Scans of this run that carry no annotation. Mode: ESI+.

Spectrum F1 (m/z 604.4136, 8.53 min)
117.097 100
133.093 58
175.140 62
233.178 55
389.254 81
433.268 54
437.244 42
447.295 84
505.337 58
553.323 44

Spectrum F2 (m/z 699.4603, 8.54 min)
117.097 6
175.139 5
331.213 3
389.251 3
447.286 3
505.301 3
563.341 3
670.459 3
697.416 2
699.461 100

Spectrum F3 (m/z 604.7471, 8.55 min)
117.098 100
175.139 49
331.211 37
371.244 24
389.255 51
437.240 36
447.296 60
491.311 28
505.340 61
563.380 31

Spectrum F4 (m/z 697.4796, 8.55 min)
99.086 50
117.097 100
157.130 46
175.138 90
389.252 50
447.259 73
447.300 48
621.387 45
670.456 54
679.433 49

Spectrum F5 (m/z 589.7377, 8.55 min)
117.098 66
175.138 54
233.179 31
313.200 38
389.254 74
393.215 39
447.295 100
505.341 51
567.344 40
587.547 33

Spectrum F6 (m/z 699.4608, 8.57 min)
117.098 5
157.107 3
175.139 4
389.218 3
389.254 3
447.257 3
447.295 3
505.303 3
621.385 3
699.459 100

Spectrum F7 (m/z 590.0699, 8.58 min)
117.098 90
133.093 54
175.138 68
313.203 46
371.241 62
389.255 100
393.215 56
447.294 85
505.334 57
567.335 47

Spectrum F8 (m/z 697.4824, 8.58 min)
117.061 41
117.098 100
157.127 37
175.138 57
389.250 49
447.293 47
505.302 38
505.336 31
670.456 52
693.977 34

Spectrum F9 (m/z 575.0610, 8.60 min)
117.096 90
175.139 51
331.211 40
349.191 47
389.250 85
407.225 40
447.289 100
476.300 45
505.335 66
563.378 45

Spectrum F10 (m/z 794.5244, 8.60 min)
117.097 6
157.127 3
175.137 6
186.129 4
233.178 3
389.255 4
447.296 4
695.420 4
753.463 4
794.522 100

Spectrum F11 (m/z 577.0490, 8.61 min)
117.096 15
175.138 9
331.213 7
371.240 6
389.253 19
447.294 17
476.299 7
505.335 9
563.375 11
577.046 100

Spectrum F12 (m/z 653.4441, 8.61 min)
89.068 37
115.082 54
117.097 100
133.092 98
175.138 64
177.119 45
637.413 44
650.426 52
650.751 41
651.432 36

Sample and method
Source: Mus musculus
MS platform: impact
Study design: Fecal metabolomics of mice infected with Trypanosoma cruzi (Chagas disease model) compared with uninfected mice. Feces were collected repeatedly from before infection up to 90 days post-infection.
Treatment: Trypanosoma cruzi infection (CL+Luc)
Extract: 50% methanol
Time: day 24 post-infection
Method: LC-MS C18 positive ESI, maXis Impact
Health: Chagas disease (infected)
Latitude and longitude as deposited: 32.84 N, 117.26 W
Material: feces
Infection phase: post
